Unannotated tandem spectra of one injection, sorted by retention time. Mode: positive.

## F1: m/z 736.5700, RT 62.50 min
Top (over 60%)	184.0245
High (25 to 60%)	185.0324
Mid (5 to 25%)	186.0063 / 612.6711 / 691.5034
Low (up to 5%)	551.6595 / 595.6840 / 701.7128 / 718.6827

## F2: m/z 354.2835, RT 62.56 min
Top (over 60%)	103.0653 / 175.1025
High (25 to 60%)	337.0971

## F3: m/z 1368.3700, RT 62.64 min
Top (over 60%)	665.3700 / 935.8507 / 953.0608 / 1115.2750 / 1194.1071 / 1332.5994 / 1349.9799
High (25 to 60%)	460.1982 / 634.3955 / 775.5549 / 835.7803 / 852.4739 / 855.8939 / 954.0013 / 1158.7246 / 1165.6544 / 1324.2601 / 1336.3239

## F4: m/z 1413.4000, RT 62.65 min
Top (over 60%)	1395.5078
High (25 to 60%)	871.8361 / 889.6144 / 951.5463 / 1082.2657 / 1141.2059 / 1241.9578
Mid (5 to 25%)	708.6443 / 770.6146 / 1237.1387

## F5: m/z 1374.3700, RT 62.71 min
Top (over 60%)	147.1682 / 410.6549 / 1094.6892 / 1184.6052 / 1244.3372 / 1298.6586 / 1359.2216
High (25 to 60%)	151.0788 / 232.9872 / 275.0283 / 284.9044 / 300.1656 / 506.7660 / 573.1650 / 580.9741 / 654.9025 / 725.6539 / 1197.5695

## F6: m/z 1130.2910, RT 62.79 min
Top (over 60%)	355.0443 / 371.0842 / 445.0952
High (25 to 60%)	341.0132 / 429.1477
Mid (5 to 25%)	251.0027 / 267.0266 / 281.0541 / 324.9761 / 503.0990 / 519.2865 / 972.7216 / 1028.7261 / 1029.5394
Low (up to 5%)	327.0128 / 371.8466 / 415.1955 / 1111.7290

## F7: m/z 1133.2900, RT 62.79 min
Top (over 60%)	340.9612 / 355.0645 / 356.0709 / 371.0656 / 372.1029 / 430.0992 / 445.0707
High (25 to 60%)	266.9845 / 281.0613 / 342.0718 / 343.0106 / 357.1501 / 373.1726 / 429.1383 / 431.2106 / 446.1656 / 447.0820 / 521.1492

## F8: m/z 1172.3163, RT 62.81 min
Top (over 60%)	1113.1582 / 1127.8018 / 1156.2357
High (25 to 60%)	838.8744 / 1074.3193 / 1155.1953
Mid (5 to 25%)	611.5490 / 619.7184 / 789.7538 / 825.6885 / 838.0886 / 923.9121 / 927.9661 / 991.1650 / 1001.3835 / 1114.6201 / 1116.0531 / 1145.3256

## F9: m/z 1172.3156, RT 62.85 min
Top (over 60%)	1126.9447
High (25 to 60%)	835.7123 / 1085.1313 / 1128.0308 / 1154.1731 / 1155.2653
Mid (5 to 25%)	326.2516 / 353.3283 / 590.6951 / 635.6628 / 804.6136 / 831.7034 / 919.6420 / 927.9004 / 1026.1987 / 1086.8080 / 1114.9043 / 1137.9158

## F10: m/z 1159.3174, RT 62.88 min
Top (over 60%)	355.0716 / 445.1993 / 1141.2632
High (25 to 60%)	341.1166 / 342.0581 / 356.0828 / 371.2109 / 446.1981 / 836.9139 / 996.9266 / 997.9257 / 1099.0319 / 1124.0005 / 1142.1201
Mid (5 to 25%)	267.0599 / 372.1632 / 520.1343 / 910.9945

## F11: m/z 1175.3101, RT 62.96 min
Top (over 60%)	1157.1647
High (25 to 60%)	364.1363 / 377.2703 / 429.1646 / 524.4039 / 614.7343 / 694.0720 / 727.5266 / 778.5674 / 801.8175 / 836.7616 / 875.7426 / 919.8119 / 966.0770 / 1012.1428 / 1112.0625 / 1130.0453 / 1145.9159

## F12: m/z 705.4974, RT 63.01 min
Top (over 60%)	453.2175 / 579.3576 / 705.4977
High (25 to 60%)	327.0771
Mid (5 to 25%)	184.0725

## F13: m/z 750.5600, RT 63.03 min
Top (over 60%)	705.4974
High (25 to 60%)	184.0724 / 579.3574
Mid (5 to 25%)	185.0761 / 453.2172 / 626.5814
Low (up to 5%)	146.9810 / 186.0768 / 327.0767

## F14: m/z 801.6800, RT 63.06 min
Top (over 60%)	184.0117
High (25 to 60%)	783.7538
Mid (5 to 25%)	660.6556

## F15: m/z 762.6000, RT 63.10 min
Top (over 60%)	183.9931
Mid (5 to 25%)	577.5529 / 621.6249 / 663.4781

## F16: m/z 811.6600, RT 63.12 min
Top (over 60%)	184.0725
High (25 to 60%)	628.5955 / 752.5899
Mid (5 to 25%)	146.9813 / 627.5886 / 751.5814
Low (up to 5%)	811.6697

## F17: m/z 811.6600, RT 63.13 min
Top (over 60%)	751.6617 / 752.6323
Mid (5 to 25%)	183.9990 / 628.6779 / 670.6667 / 750.7034
Low (up to 5%)	627.6140 / 793.7203

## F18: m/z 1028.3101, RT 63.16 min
Top (over 60%)	237.0781
Mid (5 to 25%)	223.0619 / 238.0786 / 239.0754 / 311.0979
Low (up to 5%)	149.0433 / 225.0430

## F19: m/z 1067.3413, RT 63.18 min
Top (over 60%)	1008.0416 / 1049.0106 / 1050.0131
High (25 to 60%)	430.3031 / 757.6621 / 785.7604 / 836.6488 / 1006.9451 / 1011.5989 / 1031.2042
Mid (5 to 25%)	402.3682 / 703.6506 / 760.6796 / 811.7948 / 979.0051 / 980.2538 / 982.8909 / 1009.9691

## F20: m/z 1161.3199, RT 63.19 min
Top (over 60%)	1143.1029
High (25 to 60%)	341.3025 / 355.1757 / 356.1106 / 373.1745 / 798.8093 / 836.7969 / 999.9308 / 1101.0278 / 1112.3307 / 1125.9170 / 1144.1932
Mid (5 to 25%)	430.0933 / 446.3522 / 447.1741 / 836.0132 / 870.9419 / 1080.4453

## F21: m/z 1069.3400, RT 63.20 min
Top (over 60%)	1051.0359 / 1051.8240
High (25 to 60%)	759.5258 / 1007.0360 / 1008.9980 / 1010.0406 / 1012.1783 / 1037.6729
Mid (5 to 25%)	756.5500 / 838.7759 / 894.8468 / 896.1161 / 981.0349 / 995.8519 / 1013.8333 / 1026.2815 / 1040.9670 / 1052.5616

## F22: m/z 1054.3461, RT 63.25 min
Top (over 60%)	978.3610 / 1037.0673
High (25 to 60%)	813.7592 / 936.5488 / 995.5049 / 996.3003 / 1038.0935
Mid (5 to 25%)	236.9626 / 619.7900 / 773.3213 / 799.7888 / 822.7012 / 887.5394 / 997.0938 / 1010.8046 / 1018.8495 / 1038.7542 / 1046.9326

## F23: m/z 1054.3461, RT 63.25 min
Top (over 60%)	977.4237 / 994.0712 / 1036.0295
High (25 to 60%)	355.1566 / 429.1202 / 976.7689 / 1018.8732 / 1036.9905
Mid (5 to 25%)	249.1209 / 281.1305 / 417.4646 / 797.6154 / 811.9540 / 813.8896 / 860.6194 / 883.9603 / 914.8961 / 995.6431

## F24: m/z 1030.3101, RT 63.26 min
Top (over 60%)	237.0781
High (25 to 60%)	238.0793 / 239.0746
Mid (5 to 25%)	163.0592 / 240.0751
Low (up to 5%)	98.8675 / 126.1193 / 223.0601 / 225.0461 / 303.2846 / 312.0960 / 322.2823 / 362.3330 / 484.2104 / 520.6890 / 536.8397 / 705.7683 / 738.2541

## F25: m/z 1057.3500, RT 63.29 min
Top (over 60%)	980.2686 / 1039.0341 / 1039.9559
High (25 to 60%)	651.6185 / 805.4623 / 997.0494 / 998.2104
Mid (5 to 25%)	357.0343 / 431.2978 / 729.9281 / 784.8228 / 798.7378 / 839.7877 / 853.8517 / 972.7572 / 975.3956 / 996.0897 / 1021.1398

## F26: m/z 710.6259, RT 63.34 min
Top (over 60%)	665.5072
Mid (5 to 25%)	409.3065 / 410.3440 / 411.4277 / 577.5485 / 605.6904 / 647.5612 / 664.5679 / 693.6614
Low (up to 5%)	436.3711 / 437.3491 / 438.3722 / 609.4362 / 692.6519

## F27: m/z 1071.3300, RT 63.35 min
Top (over 60%)	371.1626
High (25 to 60%)	267.0698 / 281.0502 / 340.9825 / 355.1472 / 356.1087 / 372.1461 / 429.1179 / 430.0881 / 445.0336 / 446.0840 / 1054.0590
Mid (5 to 25%)	415.0273 / 520.1096 / 1011.0222 / 1011.8385 / 1012.9623 / 1052.9891

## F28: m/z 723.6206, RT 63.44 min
Top (over 60%)	599.5331 / 625.6215
High (25 to 60%)	678.6526 / 705.6172 / 706.6077
Mid (5 to 25%)	184.0788 / 364.3295 / 365.3243 / 491.2557 / 591.4648 / 608.8413 / 635.5322 / 660.7455 / 663.5709 / 664.5972 / 665.6179 / 681.5620 / 691.7190

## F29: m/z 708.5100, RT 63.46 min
Top (over 60%)	409.3300
High (25 to 60%)	551.3263 / 603.5322 / 607.3890
Mid (5 to 25%)	184.0726 / 265.2517 / 411.3452 / 435.3453 / 495.2642 / 575.5010 / 663.4508
Low (up to 5%)	95.0854 / 109.1009 / 121.1007 / 135.1164 / 247.2412

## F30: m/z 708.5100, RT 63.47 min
Top (over 60%)	409.3353 / 663.4536
High (25 to 60%)	603.5745
Mid (5 to 25%)	409.9396 / 411.3541 / 435.3639 / 575.5405 / 691.6287
Low (up to 5%)	607.4001 / 664.1289

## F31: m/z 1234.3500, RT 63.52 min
Top (over 60%)	355.1708 / 1185.3789
High (25 to 60%)	281.0511 / 429.1189 / 445.2167 / 503.1854 / 823.7152 / 978.3407 / 1140.0496 / 1198.5421 / 1199.5272
Mid (5 to 25%)	808.3878 / 836.9396 / 877.9740 / 885.4728 / 979.3910 / 1129.7781 / 1177.9695

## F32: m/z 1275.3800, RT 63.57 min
Top (over 60%)	443.5040 / 701.4094 / 968.7859 / 977.1155 / 1216.1887
High (25 to 60%)	404.4247 / 447.4064 / 797.7841 / 861.5968 / 967.5623 / 970.5867 / 1021.8021 / 1082.8481 / 1142.1636 / 1143.2217 / 1159.8722 / 1225.9867
Mid (5 to 25%)	1221.8920

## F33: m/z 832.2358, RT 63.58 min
Top (over 60%)	355.0685
High (25 to 60%)	149.0442 / 221.0834 / 281.0500 / 285.0084 / 299.0606 / 359.0270
Mid (5 to 25%)	167.0546 / 225.0419 / 239.0939 / 341.0165 / 344.9752 / 400.9833 / 415.0350 / 418.9940 / 429.0874
Low (up to 5%)	184.0723 / 266.9979

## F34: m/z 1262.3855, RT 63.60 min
Top (over 60%)	429.1819 / 430.2515 / 1200.4574
High (25 to 60%)	281.1631 / 325.1463 / 355.1423 / 371.0717 / 503.0292 / 504.2169 / 578.2712 / 827.3838 / 1059.9011 / 1186.3496
Mid (5 to 25%)	341.1758 / 342.1805 / 356.2597 / 958.8445 / 1232.0671

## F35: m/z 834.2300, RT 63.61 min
Top (over 60%)	355.0923 / 357.0873
High (25 to 60%)	281.0686 / 356.0758
Mid (5 to 25%)	267.0134 / 282.0460 / 283.0369 / 429.1222 / 430.1030 / 431.1021 / 503.1425 / 504.1398 / 505.1229 / 579.1460 / 774.6725 / 817.1957
Low (up to 5%)	221.0567 / 341.0525

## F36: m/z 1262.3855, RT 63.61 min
Top (over 60%)	355.2721 / 429.0848
High (25 to 60%)	281.0743 / 341.0344 / 503.1417 / 1185.4139 / 1199.2869
Mid (5 to 25%)	325.0361 / 371.1411 / 429.9396 / 577.2145 / 1070.9807 / 1197.8088 / 1202.3186 / 1223.2482 / 1231.1625 / 1232.1680 / 1244.0632

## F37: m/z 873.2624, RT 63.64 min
Top (over 60%)	813.4099 / 854.8055
High (25 to 60%)	599.4734 / 732.7467 / 814.5795 / 855.8033
Mid (5 to 25%)	184.0292 / 345.2639 / 383.4509 / 622.4162 / 689.6797 / 700.9124 / 786.6252 / 811.5571 / 827.8590 / 829.7708 / 837.9641 / 841.0149

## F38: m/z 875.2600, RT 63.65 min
Top (over 60%)	734.7705 / 831.6483
High (25 to 60%)	733.6234 / 832.7063
Mid (5 to 25%)	601.7037 / 690.1332 / 690.9170 / 751.7629 / 772.7081 / 790.8645 / 815.6118 / 816.6846
Low (up to 5%)	526.6968 / 547.6055 / 669.5458 / 711.8145 / 830.4341 / 846.0317

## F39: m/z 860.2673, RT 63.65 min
Top (over 60%)	674.5669 / 772.5869 / 801.6929
High (25 to 60%)	355.0937 / 653.5955 / 675.5900 / 773.5693 / 799.6100 / 800.6672 / 803.4777 / 804.3640 / 816.7551 / 841.8516
Mid (5 to 25%)	208.0421 / 762.7186 / 802.7913 / 815.1725 / 842.6913

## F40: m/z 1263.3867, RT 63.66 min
Top (over 60%)	355.1263 / 356.1486 / 430.1426 / 431.0924 / 1188.3594
High (25 to 60%)	281.1505 / 341.0341 / 504.3183 / 505.2607 / 726.3065 / 839.6857 / 1176.1333 / 1202.4041 / 1209.6586
Mid (5 to 25%)	373.1297 / 515.6861 / 1180.8601 / 1205.8656

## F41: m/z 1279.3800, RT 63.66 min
Top (over 60%)	466.1206
High (25 to 60%)	370.9772 / 570.4202 / 922.2372 / 967.7891 / 1076.0992 / 1147.6266 / 1180.1954
Mid (5 to 25%)	517.3178 / 1153.9501 / 1218.9585 / 1222.3042 / 1248.3704

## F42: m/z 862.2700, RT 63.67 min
Top (over 60%)	802.6829 / 803.6791
High (25 to 60%)	677.6226 / 775.6127
Mid (5 to 25%)	207.9588 / 655.7273 / 676.8668 / 678.6351 / 679.7699 / 721.6439 / 773.9349 / 774.6812 / 804.4141 / 816.1851 / 817.3619 / 818.5966 / 843.7319 / 844.8008

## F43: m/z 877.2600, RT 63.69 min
Top (over 60%)	735.8146 / 736.6741
High (25 to 60%)	833.7131
Mid (5 to 25%)	184.0772 / 506.5573 / 575.6974 / 602.5459 / 694.9192 / 737.9358 / 743.4963 / 814.0000 / 817.2588 / 818.6829 / 832.7434 / 834.7244 / 858.7969 / 859.8751 / 860.9097

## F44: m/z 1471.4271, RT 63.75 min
Top (over 60%)	873.6211
Mid (5 to 25%)	599.6274 / 601.6059 / 689.5265 / 853.3983 / 869.5775 / 872.4340 / 895.6046 / 898.5984 / 924.6560 / 1035.7653 / 1390.2271

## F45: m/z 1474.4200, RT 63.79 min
Top (over 60%)	873.6260 / 875.6189
High (25 to 60%)	599.5893 / 601.5752
Mid (5 to 25%)	855.7578 / 857.6295 / 876.5277 / 901.5209 / 1456.6207
Low (up to 5%)	874.5477 / 899.7159 / 911.7886

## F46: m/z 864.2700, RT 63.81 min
Top (over 60%)	805.5900
Mid (5 to 25%)	184.0782 / 678.7410 / 679.6830 / 681.7460 / 776.7153 / 782.7454 / 804.5991 / 845.8668
Low (up to 5%)	207.9585 / 656.7778 / 806.5377 / 846.6676

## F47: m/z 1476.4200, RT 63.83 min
Top (over 60%)	874.5059 / 875.7134 / 876.5299
High (25 to 60%)	600.6451 / 601.6869 / 603.7789 / 873.5421 / 877.6132
Mid (5 to 25%)	573.7226 / 599.5812 / 602.7677 / 855.1494 / 857.6481 / 878.3013 / 883.4099
Low (up to 5%)	574.6168 / 612.5505 / 1198.3352

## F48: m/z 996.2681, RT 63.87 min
Top (over 60%)	236.9847
Mid (5 to 25%)	281.0870 / 311.0547 / 355.1219 / 371.0245 / 385.1808 / 429.1297 / 445.1223 / 459.0896 / 503.0942 / 533.2722 / 607.2844 / 681.2054 / 978.0913
Low (up to 5%)	207.0379 / 341.0345 / 935.9746 / 964.3386

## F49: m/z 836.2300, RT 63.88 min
Top (over 60%)	652.5969
High (25 to 60%)	357.0660 / 653.6016 / 776.5880
Mid (5 to 25%)	146.9810 / 149.0442 / 221.0833 / 223.0794 / 281.0502 / 283.0472 / 299.0608 / 300.0605 / 301.0573 / 355.0686 / 356.0686 / 358.0669 / 359.0621 / 777.5929

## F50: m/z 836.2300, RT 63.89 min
Top (over 60%)	776.6561
High (25 to 60%)	357.0376 / 777.6299
Mid (5 to 25%)	283.0193 / 355.0734 / 356.0662 / 358.0205 / 359.0433 / 505.1039 / 651.5551
Low (up to 5%)	280.9740 / 282.0174 / 431.1347 / 506.1519 / 652.6709

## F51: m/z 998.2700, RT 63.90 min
Top (over 60%)	237.0779
Mid (5 to 25%)	238.0782 / 239.0745
Low (up to 5%)	223.0626 / 402.0469

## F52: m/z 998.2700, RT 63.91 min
Top (over 60%)	237.1180
Mid (5 to 25%)	238.0761 / 239.0420 / 311.0768 / 371.0947 / 385.0685 / 445.2507 / 835.8629 / 836.8059 / 980.0070 / 980.9708
Low (up to 5%)	267.0724 / 281.2708 / 312.1352 / 355.0297 / 372.2755 / 431.1434 / 504.0842

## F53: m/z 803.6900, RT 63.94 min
Top (over 60%)	183.9885
High (25 to 60%)	662.6663
Mid (5 to 25%)	184.9945 / 186.0054 / 747.3156 / 759.5118 / 760.5524 / 784.7777 / 785.7184
Low (up to 5%)	748.2738

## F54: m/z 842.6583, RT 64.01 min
Top (over 60%)	183.9807
High (25 to 60%)	657.6083
Mid (5 to 25%)	757.5802 / 782.5487 / 783.6952 / 784.6279 / 824.8003
Low (up to 5%)	701.6890 / 823.9023

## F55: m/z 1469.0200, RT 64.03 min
Top (over 60%)	735.6761 / 869.5388
High (25 to 60%)	734.6276 / 851.5540 / 895.5680 / 896.6404
Mid (5 to 25%)	573.6036 / 715.8519 / 785.7761 / 847.6970 / 877.4868 / 878.4871 / 897.5753 / 918.7244 / 1130.6505 / 1186.7333 / 1243.1523 / 1410.4286

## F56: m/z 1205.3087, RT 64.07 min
Top (over 60%)	355.1481 / 371.0048 / 372.1713 / 445.0397
High (25 to 60%)	282.0437 / 341.0339 / 429.2327 / 430.0946 / 446.2686 / 503.4254 / 614.6598 / 880.6882 / 902.9641 / 948.7996 / 1153.1304 / 1187.1299
Mid (5 to 25%)	268.1372 / 557.4243

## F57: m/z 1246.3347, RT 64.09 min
Top (over 60%)	712.8943 / 722.9490 / 814.6265 / 940.7891 / 994.1135 / 1016.9886 / 1201.2483 / 1203.1204 / 1203.9747 / 1215.1206 / 1229.2151
High (25 to 60%)	806.7542 / 808.7643 / 838.6067 / 887.5734 / 941.5676 / 945.8807 / 1028.8724

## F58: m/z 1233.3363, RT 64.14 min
Top (over 60%)	371.1373 / 429.2577 / 826.7454 / 958.9609 / 1215.1085
High (25 to 60%)	341.2872 / 714.9858 / 827.6262 / 840.8013 / 879.8961 / 898.7876 / 909.6370 / 957.9039 / 987.6752 / 1102.1505 / 1173.2074 / 1175.2709 / 1187.0206

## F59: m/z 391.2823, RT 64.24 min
Top (over 60%)	148.9773 / 279.1258
High (25 to 60%)	113.0871
Mid (5 to 25%)	167.0108 / 261.1246 / 373.3201

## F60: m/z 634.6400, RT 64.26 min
Top (over 60%)	264.2677 / 265.2710
High (25 to 60%)	266.2743
Mid (5 to 25%)	252.2674 / 253.2710 / 268.2990 / 282.2782 / 283.2815 / 284.2846 / 616.6335 / 634.6396
Low (up to 5%)	369.3906

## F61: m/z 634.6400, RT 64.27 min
Top (over 60%)	615.6688 / 616.6277
High (25 to 60%)	264.2507 / 265.2310
Mid (5 to 25%)	266.2258 / 282.2597 / 283.2605 / 369.3955 / 603.7231 / 604.7090
Low (up to 5%)	368.4080

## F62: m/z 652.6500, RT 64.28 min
Top (over 60%)	634.6763
Mid (5 to 25%)	297.2579 / 311.2888 / 589.5577 / 607.5200 / 635.5541
Low (up to 5%)	616.7734

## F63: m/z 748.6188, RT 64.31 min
Top (over 60%)	184.0219
Mid (5 to 25%)	364.2216 / 385.2355 / 432.3352 / 607.6681 / 730.5076

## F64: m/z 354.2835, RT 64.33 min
Top (over 60%)	103.0763 / 175.0618
High (25 to 60%)	337.2284

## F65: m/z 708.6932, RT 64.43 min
Top (over 60%)	495.2633 / 551.3257 / 607.3878
Mid (5 to 25%)	184.0724 / 185.0767 / 663.4501
Low (up to 5%)	439.2064

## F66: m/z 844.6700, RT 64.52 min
Top (over 60%)	659.6807
High (25 to 60%)	184.0987 / 826.9788
Mid (5 to 25%)	185.1020 / 703.6541 / 784.5891 / 785.6541 / 786.7981 / 799.8663 / 801.7281 / 826.2294 / 827.8137
Low (up to 5%)	186.0795 / 587.6920 / 588.6241 / 756.9799 / 782.0204 / 809.6930

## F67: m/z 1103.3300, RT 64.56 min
Top (over 60%)	237.0780
High (25 to 60%)	238.0785
Mid (5 to 25%)	163.0601 / 239.0746 / 311.0959
Low (up to 5%)	223.0631 / 240.0756

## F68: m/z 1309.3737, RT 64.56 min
Top (over 60%)	1261.2667
High (25 to 60%)	1275.3693
Mid (5 to 25%)	430.2974 / 485.4974 / 503.2410 / 504.4608 / 577.7088 / 991.0061 / 1151.2328 / 1180.3221 / 1223.2648 / 1238.3068 / 1250.2195 / 1250.8783 / 1292.3431 / 1309.3796
Low (up to 5%)	652.5441 / 1259.3909

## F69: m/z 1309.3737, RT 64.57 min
Top (over 60%)	1260.4198 / 1291.4152
High (25 to 60%)	682.3127 / 997.7139 / 1006.9825 / 1249.9364 / 1259.6188 / 1274.5723
Mid (5 to 25%)	267.0959 / 281.2259 / 725.6908 / 858.5509 / 988.3607 / 1026.6987 / 1056.9708 / 1148.9163 / 1186.5853 / 1222.2090

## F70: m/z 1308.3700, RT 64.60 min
Top (over 60%)	1259.4708
High (25 to 60%)	355.1917 / 1258.6938 / 1273.5137 / 1290.8109
Mid (5 to 25%)	341.0241 / 503.2378 / 528.2682 / 775.4849 / 903.4720 / 920.6046 / 1021.2013 / 1120.3060 / 1153.0535 / 1192.3080 / 1248.5151 / 1260.2965 / 1272.1927

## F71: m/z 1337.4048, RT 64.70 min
Top (over 60%)	356.3503 / 429.1295 / 431.0875
High (25 to 60%)	281.1400 / 341.0537 / 342.0023 / 343.1168 / 355.1897 / 358.2106 / 371.0705 / 430.2114 / 446.0625 / 503.1284 / 739.7924 / 1081.7001 / 1110.2236 / 1245.7115 / 1261.4801

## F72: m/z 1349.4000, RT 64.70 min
Top (over 60%)	784.6948 / 1331.4845
High (25 to 60%)	497.4355 / 738.6967 / 767.3032 / 865.6005 / 931.4553 / 956.6575 / 984.9611 / 1065.9705 / 1101.1587 / 1130.9855 / 1186.9189 / 1235.0881 / 1259.7948 / 1275.3207 / 1289.1304 / 1345.3352

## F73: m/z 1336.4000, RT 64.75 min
Top (over 60%)	355.0442 / 429.0672
High (25 to 60%)	341.1077 / 503.1843 / 1259.4734 / 1276.3564
Mid (5 to 25%)	365.4337 / 415.1100 / 445.0920 / 789.8678 / 799.7870 / 804.6302 / 1076.9438 / 1192.2035 / 1217.9241 / 1272.9677 / 1273.7631 / 1318.1722

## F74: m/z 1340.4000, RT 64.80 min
Top (over 60%)	1340.4176
High (25 to 60%)	355.2245 / 355.9606 / 357.1548 / 371.1878 / 429.2280 / 430.1517 / 431.1619 / 504.2229 / 505.3606 / 925.8262 / 1048.1216 / 1277.4369 / 1280.1165
Mid (5 to 25%)	445.1424 / 1263.5404 / 1266.2233 / 1322.2007

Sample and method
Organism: Mus musculus
Instrument: LTQ Orbitrap Velos
This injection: time: 4 days; method: lipidomics LC-MS/MS positive mode, LTQ Orbitrap Velos; material: lung
Title: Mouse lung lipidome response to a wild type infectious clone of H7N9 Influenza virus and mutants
